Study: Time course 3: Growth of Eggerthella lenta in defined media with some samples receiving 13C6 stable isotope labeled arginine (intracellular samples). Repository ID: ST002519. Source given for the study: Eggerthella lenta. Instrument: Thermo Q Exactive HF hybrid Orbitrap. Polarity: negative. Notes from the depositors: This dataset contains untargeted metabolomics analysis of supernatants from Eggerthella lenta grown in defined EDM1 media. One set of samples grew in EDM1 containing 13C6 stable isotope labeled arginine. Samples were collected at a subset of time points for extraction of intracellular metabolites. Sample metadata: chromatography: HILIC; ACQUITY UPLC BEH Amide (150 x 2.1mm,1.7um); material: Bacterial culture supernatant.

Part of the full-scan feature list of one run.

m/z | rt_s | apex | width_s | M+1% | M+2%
387.1148 | 534 | 2.0e4 | 4 | - | -
404.1051 | 534 | 1.1e4 | 5 | - | -
158.0459 | 534 | 1.0e4 | 31 | - | -
221.9030 | 534 | 9.1e3 | 42 | - | -
83.9308 | 534 | 8.0e3 | 24 | - | -
173.0820 | 534 | 7.0e3 | 18 | - | -
190.9238 | 534 | 7.0e3 | 17 | - | -
265.9508 | 535 | 1.6e4 | 27 | - | -
163.9288 | 535 | 1.4e4 | 86 | - | -
173.9221 | 535 | 7.4e3 | 7 | - | -
167.9972 | 536 | 2.0e4 | 5 | - | -
191.9285 | 536 | 9.1e3 | 6 | - | -
452.9236 | 536 | 6.8e3 | 11 | - | -
197.8523 | 537 | 1.7e4 | 46 | - | -
306.9195 | 537 | 9.6e3 | 31 | - | -
103.9766 | 537 | 9.5e3 | 55 | - | -
199.8870 | 537 | 9.0e3 | 43 | - | -
185.0933 | 537 | 7.2e3 | 55 | - | -
275.9062 | 538 | 2.3e4 | 67 | - | -
119.0241 | 538 | 8.7e3 | 18 | - | -
203.9369 | 538 | 8.1e3 | 7 | - | -
310.9312 | 538 | 7.9e3 | 12 | - | -
345.8942 | 538 | 7.5e3 | 38 | - | -
241.8991 | 538 | 7.1e3 | 21 | - | -
115.9237 | 539 | 3.2e4 | 9 | - | -
343.8938 | 539 | 1.9e4 | 76 | - | -
201.9576 | 539 | 9.9e3 | 5 | - | -
286.8413 | 539 | 8.2e3 | 23 | - | -
296.8200 | 539 | 7.4e3 | 17 | - | -
102.9569 | 540 | 5.2e4 | 117 | - | -
89.0052 | 540 | 1.3e4 | 73 | - | -
436.8184 | 540 | 8.3e3 | 5 | - | -
540.8232 | 540 | 8.1e3 | 2 | - | -
147.9702 | 540 | 7.2e3 | 23 | - | -
306.0771 | 540 | 6.8e3 | 4 | - | -
91.0088 | 542 | 7.6e3 | 7 | - | -
245.8950 | 543 | 2.2e4 | 38 | - | -
91.0071 | 543 | 2.0e4 | 14 | - | -
116.9528 | 543 | 1.8e4 | 6 | - | -
116.9324 | 543 | 9.7e3 | 11 | - | -
277.9066 | 543 | 8.9e3 | 35 | - | -
112.9903 | 543 | 8.5e3 | 41 | - | -
147.9391 | 543 | 7.1e3 | 11 | - | -
119.9470 | 544 | 8.5e4 | 30 | - | -
115.8988 | 544 | 3.5e4 | 9 | - | -
121.9440 | 544 | 3.0e4 | 90 | - | -
104.9539 | 544 | 1.8e4 | 35 | - | -
100.9529 | 544 | 1.5e4 | 6 | - | -
115.9158 | 544 | 1.5e4 | 5 | - | -
146.9590 | 544 | 1.4e4 | 13 | - | -
411.8814 | 544 | 1.3e4 | 59 | - | -
116.0590 | 544 | 9.0e3 | 10 | - | -
186.1137 | 544 | 8.5e3 | 36 | - | -
189.8892 | 544 | 8.0e3 | 18 | - | -
183.0823 | 544 | 7.8e3 | 14 | - | -
375.8783 | 544 | 7.2e3 | 22 | - | -
191.9465 | 544 | 6.8e3 | 32 | - | -
243.8995 | 545 | 4.6e4 | 64 | - | -
118.9269 | 545 | 4.0e4 | 102 | - | -
146.9347 | 545 | 2.6e4 | 9 | - | -
116.9063 | 545 | 2.2e4 | 9 | - | -
100.9157 | 545 | 1.7e4 | 9 | - | -
212.0206 | 545 | 1.5e4 | 9 | - | -
116.9971 | 545 | 1.3e4 | 9 | - | -
128.0632 | 545 | 8.8e3 | 12 | - | -
145.9418 | 545 | 8.7e3 | 35 | - | -
112.9646 | 546 | 1.2e4 | 9 | - | -
170.9443 | 547 | 8.8e3 | 30 | - | -
146.9229 | 548 | 3.0e4 | 30 | - | -
146.9980 | 548 | 3.0e4 | 19 | - | -
182.8714 | 548 | 1.0e4 | 83 | - | -
116.9305 | 549 | 2.5e4 | 21 | - | -
116.9514 | 549 | 2.2e4 | 36 | - | -
113.0078 | 549 | 1.8e4 | 17 | - | -
117.0426 | 549 | 1.5e4 | 17 | - | -
100.9518 | 549 | 1.5e4 | 9 | - | -
216.8811 | 549 | 1.7e4 | 16 | - | -
212.1322 | 549 | 1.6e4 | 19 | - | -
184.8685 | 549 | 7.3e3 | 16 | - | -
82.9720 | 549 | 7.3e3 | 12 | - | -
146.9729 | 551 | 1.5e4 | 9 | - | -
212.0170 | 552 | 1.4e4 | 12 | - | -
116.0123 | 552 | 1.2e4 | 34 | - | -
128.0088 | 552 | 1.1e4 | 15 | - | -
152.0023 | 552 | 9.1e3 | 4 | - | -
124.9550 | 552 | 8.8e3 | 58 | - | -
388.8765 | 552 | 7.9e3 | 5 | - | -
113.0245 | 552 | 7.7e3 | 27 | - | -
146.9593 | 553 | 1.5e4 | 29 | - | -
61.9864 | 553 | 9.4e3 | 23 | - | -
108.9357 | 554 | 6.9e3 | 8 | - | -
189.8890 | 555 | 7.1e3 | 24 | - | -
146.9228 | 556 | 2.6e4 | 10 | - | -
91.0067 | 556 | 2.7e4 | 10 | - | -
115.9251 | 556 | 2.5e4 | 16 | - | -
115.9264 | 556 | 1.5e4 | 12 | - | -
244.8980 | 556 | 7.1e3 | 54 | - | -
91.0004 | 557 | 1.9e4 | 20 | - | -
212.0210 | 557 | 1.1e4 | 6 | - | -
116.0586 | 557 | 1.0e4 | 8 | - | -
91.0204 | 558 | 4.1e4 | 10 | - | -
115.9446 | 558 | 2.6e4 | 12 | - | -
222.9158 | 558 | 8.2e3 | 33 | - | -
281.8723 | 559 | 2.3e4 | 30 | - | -
236.8875 | 559 | 2.2e4 | 26 | - | -
400.8572 | 559 | 1.6e4 | 24 | - | -
310.8877 | 559 | 1.1e4 | 18 | - | -
158.0459 | 559 | 8.3e3 | 8 | - | -
146.9695 | 560 | 2.2e4 | 9 | - | -
112.9640 | 560 | 1.5e4 | 32 | - | -
132.0302 | 560 | 1.3e4 | 28 | - | -
271.9169 | 560 | 1.2e4 | 17 | - | -
96.9519 | 560 | 1.1e4 | 12 | - | -
162.9139 | 560 | 8.9e3 | 46 | - | -
374.8858 | 560 | 8.2e3 | 8 | - | -
146.9231 | 561 | 2.0e4 | 6 | - | -
322.9141 | 561 | 1.8e4 | 31 | - | -
142.9751 | 561 | 1.2e4 | 31 | - | -
402.8574 | 561 | 6.9e3 | 13 | - | -
305.8854 | 562 | 1.1e4 | 25 | - | -
406.8235 | 562 | 1.1e4 | 17 | - | -
412.8829 | 562 | 1.1e4 | 12 | - | -
384.8412 | 562 | 1.0e4 | 24 | - | -
237.8977 | 563 | 2.0e4 | 26 | - | -
434.8648 | 563 | 1.3e4 | 7 | - | -
212.1296 | 563 | 1.3e4 | 9 | - | -
154.0622 | 563 | 1.3e4 | 8 | - | -
338.8359 | 563 | 1.2e4 | 15 | - | -
254.8533 | 563 | 9.9e3 | 38 | - | -
436.8133 | 563 | 8.8e3 | 22 | - | -
311.8516 | 563 | 8.0e3 | 14 | - | -
257.8568 | 563 | 7.8e3 | 12 | - | -
333.8438 | 563 | 7.7e3 | 9 | - | -
414.8312 | 563 | 7.2e3 | 14 | - | -
232.9445 | 564 | 5.3e4 | 30 | - | -
264.8820 | 564 | 4.7e4 | 30 | - | -
284.9160 | 564 | 4.2e4 | 22 | - | -
314.9056 | 564 | 3.7e4 | 17 | - | -
336.8876 | 564 | 3.5e4 | 16 | - | -
332.8696 | 564 | 3.1e4 | 30 | - | -
154.9283 | 564 | 2.8e4 | 29 | - | -
146.9229 | 564 | 2.2e4 | 4 | - | -
179.8922 | 564 | 1.6e4 | 12 | - | -
352.9036 | 564 | 1.5e4 | 23 | - | -
296.8201 | 564 | 1.1e4 | 22 | - | -
128.0090 | 564 | 1.0e4 | 22 | - | -
274.8873 | 564 | 9.1e3 | 23 | - | -
186.8657 | 564 | 8.7e3 | 18 | - | -
346.8431 | 564 | 8.3e3 | 9 | - | -
306.8982 | 564 | 8.0e3 | 24 | - | -
368.8249 | 564 | 7.9e3 | 17 | - | -
291.8748 | 564 | 7.8e3 | 17 | - | -
98.9738 | 564 | 7.3e3 | 19 | - | -
78.9591 | 565 | 8.2e4 | 26 | - | -
194.9465 | 565 | 7.5e4 | 20 | - | -
316.8536 | 565 | 4.0e4 | 22 | - | -
249.9348 | 565 | 1.6e4 | 26 | - | -
113.0081 | 565 | 1.5e4 | 9 | - | -
117.0431 | 565 | 1.5e4 | 17 | - | -
242.9000 | 565 | 1.2e4 | 22 | - | -
128.0615 | 565 | 1.1e4 | 24 | - | -
100.0405 | 565 | 8.6e3 | 29 | - | -
132.9463 | 565 | 7.5e3 | 14 | - | -
231.9981 | 565 | 7.4e3 | 12 | - | -
294.8714 | 566 | 1.9e4 | 16 | - | -
146.9719 | 566 | 9.3e3 | 12 | - | -
174.9470 | 566 | 7.3e3 | 12 | - | -
241.0920 | 567 | 4.2e4 | 4 | - | -
247.1121 | 567 | 2.8e4 | 4 | - | -
293.0635 | 567 | 2.3e4 | 4 | - | -
131.0825 | 567 | 2.2e4 | 4 | - | -
271.0816 | 567 | 1.9e4 | 4 | - | -
299.0835 | 567 | 1.7e4 | 4 | - | -
258.0811 | 567 | 1.5e4 | 11 | - | -
136.0994 | 567 | 1.5e4 | 4 | - | -
309.0794 | 567 | 1.3e4 | 4 | - | -
277.1016 | 567 | 1.3e4 | 4 | - | -
315.0998 | 567 | 1.0e4 | 4 | - | -
212.0634 | 567 | 1.0e4 | 69 | - | -
146.9590 | 567 | 9.1e3 | 9 | - | -
178.1213 | 567 | 8.0e3 | 4 | - | -
176.9360 | 567 | 3.0e4 | 20 | - | -
178.8844 | 567 | 7.8e3 | 16 | - | -
279.9244 | 567 | 7.6e3 | 22 | - | -
115.8976 | 568 | 3.5e4 | 23 | - | -
61.9795 | 568 | 2.8e4 | 19 | - | -
116.9057 | 568 | 2.2e4 | 17 | - | -
198.9179 | 568 | 1.5e4 | 19 | - | -
100.9152 | 568 | 1.5e4 | 27 | - | -
96.9523 | 568 | 1.3e4 | 12 | - | -
241.8923 | 568 | 8.6e3 | 57 | - | -
292.9238 | 568 | 8.6e3 | 19 | - | -
124.9840 | 568 | 7.6e3 | 40 | - | -
159.9653 | 569 | 2.0e4 | 20 | - | -
300.9321 | 569 | 1.2e4 | 29 | - | -
212.0211 | 569 | 1.2e4 | 9 | - | -
146.9686 | 570 | 2.0e4 | 30 | - | -
156.9253 | 570 | 1.1e4 | 26 | - | -
128.0621 | 570 | 1.0e4 | 39 | - | -
96.9877 | 570 | 9.2e3 | 16 | - | -
138.0197 | 570 | 9.1e3 | 47 | - | -
404.8755 | 570 | 8.8e3 | 19 | - | -
143.0351 | 570 | 7.7e3 | 30 | - | -
78.9860 | 570 | 7.1e3 | 14 | - | -
248.9098 | 570 | 7.1e3 | 18 | - | -
254.9266 | 570 | 3.3e4 | 32 | - | -
116.9525 | 570 | 2.4e4 | 8 | - | -
301.9063 | 570 | 2.0e4 | 22 | - | -
171.9106 | 570 | 1.5e4 | 32 | - | -
304.8751 | 570 | 1.1e4 | 25 | - | -
152.9046 | 570 | 9.0e3 | 32 | - | -
91.0096 | 571 | 7.0e3 | 6 | - | -
343.8936 | 573 | 7.0e3 | 9 | - | -
212.1295 | 575 | 1.2e4 | 15 | - | -
82.9720 | 575 | 8.1e3 | 4 | - | -
119.0235 | 575 | 7.3e3 | 22 | - | -
130.0591 | 576 | 8.1e3 | 10 | - | -
144.9301 | 577 | 8.4e3 | 30 | - | -
214.0814 | 577 | 6.9e3 | 12 | - | -
61.9969 | 577 | 2.3e4 | 8 | - | -
212.0164 | 577 | 1.3e4 | 8 | - | -
115.9429 | 578 | 3.2e4 | 8 | - | -
334.8701 | 578 | 2.1e4 | 21 | - | -
402.8576 | 578 | 1.4e4 | 7 | - | -
115.9159 | 578 | 1.3e4 | 19 | - | -
119.0253 | 578 | 8.4e3 | 5 | - | -
340.8362 | 578 | 7.8e3 | 21 | - | -
291.8747 | 578 | 7.1e3 | 6 | - | -
262.9119 | 579 | 1.9e4 | 16 | - | -
283.8726 | 579 | 9.3e3 | 17 | - | -
298.8202 | 579 | 8.9e3 | 16 | - | -
344.8251 | 579 | 8.3e3 | 15 | - | -
260.9163 | 580 | 4.9e4 | 19 | - | -
92.9291 | 580 | 4.4e4 | 9 | - | -
266.8823 | 580 | 3.7e4 | 20 | - | -
209.9191 | 580 | 3.5e4 | 15 | - | -
154.9050 | 580 | 2.0e4 | 23 | - | -
200.8903 | 580 | 2.0e4 | 11 | - | -
182.9194 | 580 | 1.8e4 | 16 | - | -
163.9136 | 580 | 1.3e4 | 9 | - | -
359.8452 | 580 | 7.4e3 | 9 | - | -
486.7901 | 580 | 7.3e3 | 3 | - | -
344.8516 | 580 | 7.2e3 | 9 | - | -
226.9093 | 580 | 5.7e4 | 9 | - | -
148.9188 | 580 | 5.5e4 | 9 | - | -
198.8949 | 580 | 4.5e4 | 13 | - | -
340.8601 | 580 | 3.6e4 | 7 | - | -
342.8551 | 580 | 2.9e4 | 8 | - | -
216.8810 | 580 | 2.8e4 | 43 | - | -
148.9391 | 580 | 2.4e4 | 13 | - | -
338.8593 | 580 | 2.0e4 | 17 | - | -
268.8779 | 580 | 1.7e4 | 13 | - | -
116.9961 | 580 | 1.6e4 | 32 | - | -
408.8466 | 580 | 1.6e4 | 8 | - | -
196.9220 | 580 | 1.5e4 | 10 | - | -
410.8422 | 580 | 1.4e4 | 4 | - | -
89.9258 | 580 | 1.3e4 | 9 | - | -
346.8257 | 580 | 1.2e4 | 4 | - | -
215.8849 | 580 | 1.2e4 | 19 | - | -
128.0086 | 580 | 1.1e4 | 49 | - | -
357.8499 | 580 | 1.0e4 | 8 | - | -
476.8338 | 580 | 9.9e3 | 12 | - | -
414.8126 | 580 | 9.4e3 | 6 | - | -
150.9344 | 580 | 9.0e3 | 9 | - | -
392.8380 | 580 | 8.5e3 | 5 | - | -
478.8302 | 580 | 8.1e3 | 10 | - | -
348.8212 | 580 | 7.9e3 | 7 | - | -
309.8567 | 580 | 7.4e3 | 14 | - | -
412.8131 | 580 | 7.1e3 | 15 | - | -
102.9337 | 580 | 6.8e3 | 27 | - | -
228.9047 | 581 | 2.4e4 | 15 | - | -
156.9004 | 581 | 8.3e3 | 12 | - | -
390.8413 | 582 | 9.0e3 | 9 | - | -
182.9003 | 582 | 6.8e3 | 16 | - | -
211.9147 | 583 | 1.7e4 | 10 | - | -
147.9270 | 583 | 1.2e4 | 22 | - | -
296.8717 | 583 | 9.9e3 | 11 | - | -
474.8347 | 583 | 8.5e3 | 19 | - | -
312.8872 | 583 | 7.2e3 | 22 | - | -
328.9040 | 584 | 4.0e4 | 19 | - | -
318.8539 | 584 | 1.3e4 | 20 | - | -
406.8470 | 584 | 1.1e4 | 9 | - | -
218.8537 | 584 | 1.1e4 | 17 | - | -
116.0584 | 584 | 1.0e4 | 39 | - | -
388.8418 | 584 | 9.9e3 | 17 | - | -
286.8417 | 584 | 9.1e3 | 19 | - | -
150.9163 | 584 | 8.8e3 | 14 | - | -
354.8288 | 584 | 7.1e3 | 17 | - | -
351.8599 | 584 | 6.9e3 | 17 | - | -
115.9430 | 584 | 3.2e4 | 13 | 16 | -
396.8914 | 584 | 1.6e4 | 18 | - | -
330.8993 | 584 | 1.6e4 | 14 | - | -
277.9066 | 584 | 1.0e4 | 19 | - | -
189.8618 | 584 | 8.0e3 | 9 | - | -
237.8714 | 584 | 7.7e3 | 10 | - | -
345.8942 | 584 | 7.7e3 | 22 | - | -
115.9241 | 585 | 3.1e4 | 3 | - | -
193.0700 | 585 | 1.4e4 | 25 | - | -
336.8659 | 585 | 9.5e3 | 14 | - | -
91.0302 | 585 | 8.1e3 | 12 | - | -
188.8662 | 585 | 7.6e3 | 19 | - | -
174.8640 | 585 | 6.9e3 | 22 | - | -
117.0231 | 586 | 1.0e4 | 9 | - | -
100.9358 | 587 | 1.2e4 | 11 | - | -
96.9602 | 587 | 6.9e4 | 29 | - | -
91.0068 | 587 | 2.0e4 | 15 | - | -
112.9646 | 587 | 1.1e4 | 5 | - | -
61.9903 | 587 | 8.1e3 | 12 | - | -
115.8985 | 589 | 3.4e4 | 12 | - | -
193.9268 | 589 | 1.8e4 | 37 | - | -
116.9330 | 589 | 1.0e4 | 15 | - | -
91.0092 | 589 | 8.5e3 | 14 | - | -
212.0199 | 590 | 1.3e4 | 11 | - | -
149.9369 | 590 | 1.5e4 | 34 | - | -
119.9241 | 590 | 8.4e3 | 12 | - | -
118.0298 | 590 | 8.3e3 | 29 | - | -
116.0129 | 591 | 8.9e3 | 7 | - | -
310.9312 | 591 | 8.1e3 | 11 | - | -
300.9321 | 591 | 7.6e3 | 12 | - | -
186.0772 | 591 | 7.0e3 | 5 | - | -
113.0082 | 593 | 1.2e4 | 22 | - | -
144.8926 | 594 | 1.4e4 | 3 | - | -
96.9533 | 594 | 7.5e3 | 9 | - | -
239.0167 | 594 | 1.9e4 | 4 | - | -
144.9569 | 594 | 1.2e4 | 23 | - | -
100.9517 | 595 | 1.6e4 | 13 | - | -
256.8464 | 595 | 9.9e3 | 9 | - | -
338.8264 | 596 | 9.4e3 | 6 | - | -
214.0812 | 596 | 8.5e3 | 28 | - | -
160.9356 | 597 | 8.3e4 | 35 | - | -
255.8224 | 597 | 8.0e4 | 6 | - | -
257.8194 | 597 | 7.1e4 | 6 | - | -
216.8539 | 597 | 6.9e4 | 5 | - | -
136.8917 | 597 | 6.5e4 | 33 | - | -
245.8950 | 597 | 5.3e4 | 17 | - | -
216.9189 | 597 | 5.2e4 | 7 | - | -
215.8768 | 597 | 4.8e4 | 10 | - | -
199.8512 | 597 | 4.6e4 | 7 | - | -
153.8686 | 597 | 4.3e4 | 5 | - | -
248.9220 | 597 | 3.9e4 | 6 | - | -
155.8657 | 597 | 3.2e4 | 6 | - | -
186.9297 | 597 | 3.1e4 | 7 | - | -
135.8948 | 597 | 2.7e4 | 19 | - | -
259.8164 | 597 | 2.4e4 | 9 | - | -
143.9156 | 597 | 2.3e4 | 20 | - | -
336.8687 | 597 | 2.1e4 | 4 | - | -
315.8341 | 597 | 1.8e4 | 7 | - | -
316.8443 | 597 | 1.8e4 | 6 | - | -
194.8558 | 597 | 1.5e4 | 7 | - | -
238.9130 | 597 | 1.5e4 | 6 | - | -
196.8534 | 597 | 1.5e4 | 6 | - | -
238.9011 | 597 | 1.3e4 | 8 | - | -
161.9356 | 597 | 1.3e4 | 23 | - | -
97.9596 | 597 | 1.3e4 | 6 | - | -
237.8882 | 597 | 1.2e4 | 7 | - | -
158.0460 | 597 | 1.0e4 | 56 | - | -
282.8413 | 597 | 1.0e4 | 7 | - | -
316.8346 | 597 | 9.7e3 | 6 | - | -
314.8963 | 597 | 9.6e3 | 9 | - | -
171.8316 | 597 | 9.0e3 | 28 | - | -
338.8162 | 597 | 8.9e3 | 5 | - | -
336.8785 | 597 | 7.8e3 | 9 | - | -
256.8222 | 597 | 7.7e3 | 11 | - | -
143.0352 | 597 | 7.7e3 | 24 | - | -
124.9840 | 597 | 7.6e3 | 22 | - | -
284.9067 | 597 | 7.6e3 | 8 | - | -
102.9379 | 597 | 7.1e3 | 30 | - | -
232.8538 | 597 | 6.9e3 | 4 | - | -
179.8827 | 598 | 7.3e4 | 3 | - | -
98.9560 | 598 | 5.7e4 | 5 | - | -
164.9476 | 598 | 3.9e4 | 7 | - | -
133.0667 | 598 | 2.9e4 | 53 | - | -
194.9370 | 598 | 2.5e4 | 5 | - | -
336.8579 | 598 | 2.3e4 | 4 | - | -
159.9392 | 598 | 2.3e4 | 30 | - | -
264.8727 | 598 | 2.1e4 | 7 | - | -
169.8341 | 598 | 2.0e4 | 19 | - | -
236.8779 | 598 | 1.8e4 | 7 | - | -
144.8909 | 598 | 1.7e4 | 8 | - | -
362.8758 | 598 | 1.6e4 | 27 | - | -
317.8306 | 598 | 1.5e4 | 12 | - | -
238.8915 | 598 | 1.5e4 | 5 | - | -
198.8854 | 598 | 1.5e4 | 5 | - | -
217.8542 | 598 | 1.4e4 | 5 | - | -
146.9277 | 598 | 1.4e4 | 33 | - | -
218.9053 | 598 | 1.3e4 | 6 | - | -
162.9312 | 598 | 1.2e4 | 20 | - | -
332.8598 | 598 | 1.2e4 | 9 | - | -
212.9109 | 598 | 1.1e4 | 17 | - | -
98.9645 | 598 | 1.0e4 | 5 | - | -
306.8885 | 598 | 1.0e4 | 6 | - | -
154.8956 | 598 | 1.0e4 | 6 | - | -
248.9001 | 598 | 9.1e3 | 5 | - | -
233.9362 | 598 | 8.9e3 | 24 | - | -
137.8918 | 598 | 8.5e3 | 6 | - | -
232.9224 | 598 | 8.4e3 | 9 | - | -
294.8620 | 598 | 8.0e3 | 7 | - | -
286.8550 | 598 | 7.9e3 | 4 | - | -
152.8950 | 598 | 7.9e3 | 3 | - | -
260.8736 | 598 | 7.7e3 | 6 | - | -
